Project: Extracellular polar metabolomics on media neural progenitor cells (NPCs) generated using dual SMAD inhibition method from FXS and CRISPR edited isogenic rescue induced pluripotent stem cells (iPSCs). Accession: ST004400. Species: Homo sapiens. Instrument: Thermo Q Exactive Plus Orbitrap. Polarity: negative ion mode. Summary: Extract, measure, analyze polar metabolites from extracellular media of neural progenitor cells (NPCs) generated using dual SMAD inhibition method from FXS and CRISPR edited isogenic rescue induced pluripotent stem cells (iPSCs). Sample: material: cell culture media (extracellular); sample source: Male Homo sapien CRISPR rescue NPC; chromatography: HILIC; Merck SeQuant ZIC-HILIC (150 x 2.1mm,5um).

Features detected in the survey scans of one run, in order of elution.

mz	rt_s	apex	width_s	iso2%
95.024	362	4.3e5	9	-
144.056	362	4.3e5	48	-
187.062	362	4.3e5	17	-
173.082	362	4.3e5	20	-
190.073	362	3.7e5	17	-
119.024	362	3.6e5	14	-
109.003	362	3.5e5	106	-
214.073	362	3.5e5	13	-
146.035	362	3.4e5	17	-
210.078	362	3.4e5	46	-
135.030	362	3.2e5	18	-
138.066	362	3.1e5	14	-
150.030	362	3.1e5	6	-
94.003	362	3.0e5	6	-
135.055	362	2.8e5	49	-
97.039	362	2.8e5	14	-
201.077	362	2.7e5	14	-
123.019	362	2.6e5	47	-
152.045	362	2.6e5	17	-
108.055	362	2.5e5	17	-
96.055	362	2.5e5	17	-
111.055	362	2.5e5	9	-
164.046	362	2.4e5	13	-
133.059	362	2.4e5	17	-
191.057	362	2.4e5	17	-
120.019	362	2.4e5	17	-
132.019	362	2.3e5	6	-
212.094	362	2.3e5	24	-
178.061	362	2.2e5	11	-
165.077	362	2.1e5	17	-
162.077	362	2.1e5	24	-
188.057	362	2.1e5	13	-
166.061	362	2.0e5	17	-
138.030	362	1.9e5	17	-
113.034	362	1.9e5	7	-
164.082	362	1.8e5	46	-
148.062	362	1.7e5	50	-
205.073	362	1.7e5	14	-
135.019	362	1.5e5	7	-
158.035	362	1.5e5	23	-
151.061	362	1.5e5	6	-
188.093	362	1.5e5	44	-
213.077	362	1.4e5	21	-
118.003	362	1.3e5	20	-
94.976	362	1.3e5	6	-
97.003	362	1.2e5	6	-
141.066	362	1.1e5	43	-
165.066	362	1.1e5	39	-
172.051	362	1.0e5	11	-
79.029	362	9.5e4	7	-
115.050	362	9.5e4	26	-
187.073	362	9.4e4	11	-
456.092	362	9.0e4	13	-
96.044	362	8.9e4	6	-
174.041	362	8.4e4	6	-
221.067	362	5.9e4	7	-
80.964	363	7.4e5	37	-
144.029	363	2.0e5	21	-
102.018	363	1.1e5	14	-
174.022	363	9.2e4	21	-
94.950	363	6.5e4	17	-
149.993	363	6.3e4	6	-
447.953	363	6.2e4	11	-
567.012	363	3.9e5	20	20
471.023	363	7.8e4	16	-
74.992	365	1.9e5	19	-
94.992	365	1.4e5	13	-
323.099	365	6.7e4	93	-
240.870	365	5.9e4	27	-
549.000	365	6.4e4	19	-
239.059	365	5.8e4	13	-
237.072	365	5.8e4	7	-
299.066	366	8.6e4	20	-
116.927	367	4.3e5	79	-
171.077	367	8.8e4	23	-
95.009	367	8.0e4	19	-
485.134	367	6.7e4	67	-
134.041	367	6.5e4	9	-
123.055	369	6.8e5	56	-
79.956	369	3.1e5	19	-
114.018	369	2.8e5	47	-
225.089	369	2.5e5	6	-
228.089	369	1.8e5	9	-
211.073	369	1.7e5	29	-
155.035	369	1.6e5	7	-
158.071	369	1.5e5	30	-
115.014	369	1.4e5	9	-
94.976	369	1.4e5	4	-
230.104	369	1.3e5	3	-
255.100	369	1.2e5	10	-
243.100	369	1.2e5	10	-
226.073	369	1.2e5	13	-
140.045	369	1.2e5	7	-
218.104	369	1.1e5	63	-
171.102	369	1.0e5	93	-
172.051	369	9.7e4	19	-
111.044	369	8.6e4	6	-
96.044	369	8.2e4	24	-
257.115	369	7.7e4	10	-
178.072	369	7.6e4	7	-
137.071	369	6.7e4	6	-
91.039	369	6.5e4	9	-
268.095	369	5.8e4	6	-
259.095	369	5.8e4	4	-
267.100	369	8.2e4	14	-
644.989	369	5.9e4	21	-
162.893	370	6.8e4	9	-
133.051	372	5.1e5	6	-
94.991	372	1.1e5	4	-
148.990	372	1.0e5	24	-
86.939	372	1.0e5	81	-
108.995	372	9.4e4	14	-
172.949	372	8.4e4	10	-
481.161	372	1.1e5	15	-
194.905	373	4.8e5	79	-
243.062	373	2.7e5	16	-
124.970	373	2.1e5	76	-
179.034	373	1.5e5	21	-
215.067	373	1.2e5	16	-
123.978	373	9.9e4	20	-
195.905	373	8.8e4	27	-
172.965	373	7.4e4	9	-
153.066	373	6.7e4	10	-
340.203	373	6.7e4	73	-
143.107	375	2.7e5	110	-
239.140	375	2.4e5	91	-
138.019	375	1.0e5	90	-
185.111	375	7.8e4	27	-
499.150	375	5.9e4	69	-
223.024	376	1.9e5	13	-
136.990	376	1.1e5	51	-
168.049	376	8.5e4	30	-
171.040	376	8.1e4	13	-
127.050	377	1.6e5	87	-
181.071	377	9.3e4	24	-
156.951	377	8.6e4	36	-
203.013	377	7.9e4	10	-
108.032	377	7.1e4	10	-
152.034	377	6.3e4	10	-
120.900	377	5.8e4	6	-
133.051	379	5.9e5	10	-
135.066	379	1.7e5	49	-
217.072	379	1.2e5	36	-
151.025	379	1.2e5	16	-
153.030	379	1.1e5	26	-
170.046	379	1.1e5	14	-
182.046	379	1.0e5	16	-
176.082	379	9.9e4	17	-
248.080	379	9.5e4	56	-
134.959	379	8.8e4	14	-
190.062	379	8.3e4	6	-
171.077	379	7.9e4	11	-
154.050	379	7.5e4	16	-
154.061	379	7.4e4	6	-
143.070	379	7.2e4	27	-
130.035	379	6.2e4	6	-
195.051	379	5.9e4	7	-
194.939	380	2.2e5	37	-
213.077	380	9.2e4	14	-
138.055	380	9.1e4	56	-
158.054	380	5.9e4	6	-
150.041	382	1.2e5	73	-
149.035	382	8.9e4	21	-
172.969	382	8.9e4	51	-
185.046	382	7.0e4	6	-
172.070	382	6.7e4	7	-
156.064	382	6.0e4	10	-
100.984	383	1.1e5	50	-
127.075	383	1.0e5	19	-
136.998	383	1.0e5	17	-
96.968	383	9.9e4	50	-
123.978	383	9.3e4	27	-
178.072	383	7.0e4	10	-
197.092	383	6.6e4	9	-
271.095	383	5.8e4	16	-
326.188	383	1.2e5	75	-
235.121	385	1.8e5	83	-
144.066	385	1.3e5	66	-
166.050	385	1.1e5	96	-
287.912	385	6.5e4	23	-
157.013	385	6.0e4	7	-
239.070	385	5.8e4	31	-
126.055	386	1.2e5	90	-
167.057	386	1.2e5	90	-
176.046	386	1.0e5	13	-
272.883	386	8.1e4	71	-
193.090	386	8.1e4	24	-
151.061	386	7.9e4	16	-
290.037	388	6.5e5	16	-
117.068	388	1.4e5	14	-
134.972	388	9.6e4	33	-
235.953	388	8.2e4	37	-
137.071	388	7.0e4	19	-
150.055	388	6.8e4	6	-
168.066	388	6.8e4	6	-
220.083	388	6.4e4	3	-
255.133	389	2.1e5	13	-
94.976	389	1.6e5	9	-
313.931	389	1.1e5	32	-
174.022	389	1.0e5	41	-
160.896	389	9.6e4	6	-
221.154	389	9.4e4	40	-
194.012	389	9.3e4	27	-
147.055	389	8.6e4	27	-
170.081	389	8.5e4	16	-
185.111	389	8.4e4	40	-
152.034	389	7.6e4	21	-
155.045	389	7.3e4	10	-
364.889	389	6.2e4	31	-
128.071	389	6.0e4	27	-
291.037	389	7.0e4	13	-
133.051	390	7.5e5	4	-
187.097	390	4.9e5	20	-
188.057	390	2.4e5	17	-
76.003	390	2.3e5	19	-
146.054	390	2.1e5	27	-
156.056	390	1.9e5	19	-
203.093	390	1.8e5	20	-
112.050	390	1.7e5	100	-
118.075	390	1.7e5	13	-
199.073	390	1.7e5	20	-
158.035	390	1.6e5	10	-
110.043	390	1.6e5	11	-
155.035	390	1.5e5	14	-
162.030	390	1.4e5	6	-
185.046	390	1.2e5	9	-
79.029	390	1.0e5	7	-
117.045	390	9.7e4	10	-
108.032	390	9.2e4	7	-
251.105	390	9.0e4	14	-
154.959	390	8.1e4	19	-
180.077	390	7.5e4	6	-
190.061	390	7.5e4	6	-
220.101	390	7.2e4	4	-
186.041	390	7.1e4	9	-
134.041	390	6.9e4	6	-
325.184	391	6.0e5	75	-
77.968	392	4.6e5	83	-
265.148	392	2.5e5	76	-
195.905	392	9.8e4	9	-
111.044	393	6.0e4	6	-
139.006	395	2.3e5	46	-
253.117	395	8.7e4	6	-
298.156	395	6.6e4	77	-
248.973	396	6.8e5	104	-
339.200	396	2.7e5	76	-
79.956	396	2.4e5	9	-
123.901	396	1.7e5	83	-
170.081	396	8.3e4	14	-
156.066	396	6.6e4	7	-
175.953	396	6.4e4	7	-
251.101	396	7.9e4	7	-
148.014	398	1.5e5	97	-
80.964	399	7.1e5	13	-
140.985	399	6.9e5	70	-
133.051	399	5.9e5	10	-
135.970	399	2.4e5	101	-
135.019	399	1.2e5	4	-
103.002	399	1.1e5	56	-
153.030	399	1.0e5	9	-
197.093	399	7.3e4	13	-
162.030	399	7.2e4	9	-
317.112	399	7.8e4	9	-
205.159	400	1.3e5	97	-
132.029	400	1.0e5	16	-
177.040	400	5.8e4	10	-
288.021	402	3.5e5	13	-
166.017	402	1.7e5	74	-
180.056	402	1.1e5	9	-
264.951	402	9.5e4	11	-
154.086	402	8.4e4	16	-
223.039	402	5.8e4	43	-
93.995	403	3.6e5	13	-
140.071	403	2.6e5	83	-
135.011	403	1.6e5	77	-
128.009	403	1.2e5	10	-
133.991	403	1.2e5	70	-
168.066	403	9.6e4	14	-
145.061	403	8.7e4	19	-
281.108	403	8.4e4	19	-
358.003	403	7.7e4	21	-
92.980	403	7.0e4	9	-
91.029	405	5.6e5	6	-
119.049	405	2.6e5	14	-
139.006	405	2.5e5	30	-
341.109	405	2.4e5	90	-
115.052	405	1.0e5	16	-
356.037	405	9.6e4	13	-
213.077	405	8.7e4	7	-
220.046	405	7.0e4	6	-
343.064	405	6.7e4	31	-
163.039	406	3.9e5	13	-
169.097	406	3.7e5	77	-
200.023	406	2.4e5	17	-
138.022	406	1.9e5	11	-
124.006	406	1.5e5	41	-
114.051	406	1.4e5	7	-
484.880	406	1.2e5	34	-
103.998	406	1.2e5	74	-
290.008	406	9.6e4	19	-
116.059	406	8.7e4	7	-
411.089	406	7.4e4	77	-
594.211	406	7.4e4	14	-
220.101	406	7.4e4	19	-
111.044	406	7.2e4	11	-
432.009	406	4.8e5	14	-
586.180	406	1.1e5	13	-
391.155	407	3.9e5	16	-
413.999	407	3.9e5	14	-
399.097	407	3.2e5	9	7
267.066	407	2.7e5	67	-
238.127	407	1.5e5	76	-
440.147	407	1.5e5	16	-
336.021	407	1.2e5	13	-
181.063	407	1.1e5	11	-
564.184	407	8.7e4	10	-
258.044	407	8.5e4	11	-
342.120	407	7.5e4	13	-
78.973	407	6.8e4	13	-
366.053	407	6.8e4	33	-
360.130	407	6.6e4	23	-
388.892	407	6.4e4	21	-
405.105	408	1.7e5	16	-
252.088	408	6.0e4	19	-
135.044	409	5.9e5	31	-
406.903	409	5.2e5	76	14
433.010	409	1.2e5	12	-
136.076	409	9.2e4	17	-
153.030	409	8.7e4	13	-
195.050	409	8.4e4	40	-
447.164	409	1.7e5	13	-
522.183	409	1.6e5	14	-
414.999	409	7.8e4	14	-
175.062	410	7.3e5	6	-
147.067	410	6.6e5	13	-
189.077	410	5.5e5	10	-
172.062	410	5.4e5	6	-
198.078	410	5.1e5	6	-
144.056	410	5.0e5	6	-
202.048	410	4.8e5	20	-
202.073	410	4.6e5	6	-
108.019	410	4.6e5	7	-
187.062	410	4.0e5	10	-
160.051	410	3.9e5	10	-
213.089	410	3.8e5	6	-
146.035	410	3.8e5	6	-
133.040	410	3.7e5	11	-
119.024	410	3.4e5	26	-
158.046	410	3.4e5	6	-
210.078	410	3.4e5	6	-
190.073	410	3.3e5	6	-
116.024	410	3.3e5	6	-
201.077	410	3.2e5	10	-
196.061	410	3.2e5	10	-
185.082	410	3.1e5	6	-
184.062	410	3.1e5	30	-
164.046	410	2.8e5	6	-
228.089	410	2.7e5	3	-
188.057	410	2.6e5	6	-
156.056	410	2.5e5	6	-
203.093	410	2.5e5	6	-
212.094	410	2.5e5	6	-
150.055	410	2.3e5	13	-
108.055	410	2.3e5	14	-
166.061	410	2.2e5	10	-
205.072	410	2.0e5	6	-
204.088	410	1.9e5	6	-
135.066	410	1.9e5	10	-
199.061	410	1.9e5	6	-
211.073	410	1.9e5	6	-
89.013	410	1.9e5	29	-
178.061	410	1.9e5	6	-
79.956	410	1.8e5	10	-
230.104	410	1.8e5	3	-
212.056	410	1.7e5	9	-
199.073	410	1.7e5	6	-
239.105	410	1.5e5	10	-
185.046	410	1.5e5	24	-
147.030	410	1.5e5	40	-
223.073	410	1.4e5	3	-
162.030	410	1.3e5	9	-
232.084	410	1.3e5	7	-
178.072	410	1.3e5	20	-
252.100	410	1.2e5	8	-
155.045	410	1.2e5	6	-
282.111	410	1.1e5	7	-
203.057	410	1.1e5	9	-
154.061	410	1.0e5	9	-
222.078	410	9.7e4	7	-
96.044	410	9.5e4	33	-
140.045	410	9.4e4	7	-
149.035	410	8.8e4	9	-
229.072	410	8.4e4	74	-
269.116	410	8.3e4	14	-
249.089	410	8.3e4	7	-
172.949	410	8.0e4	6	-
264.100	410	7.9e4	13	-
227.068	410	7.6e4	4	-
226.084	410	7.3e4	3	-
153.066	410	7.2e4	7	-
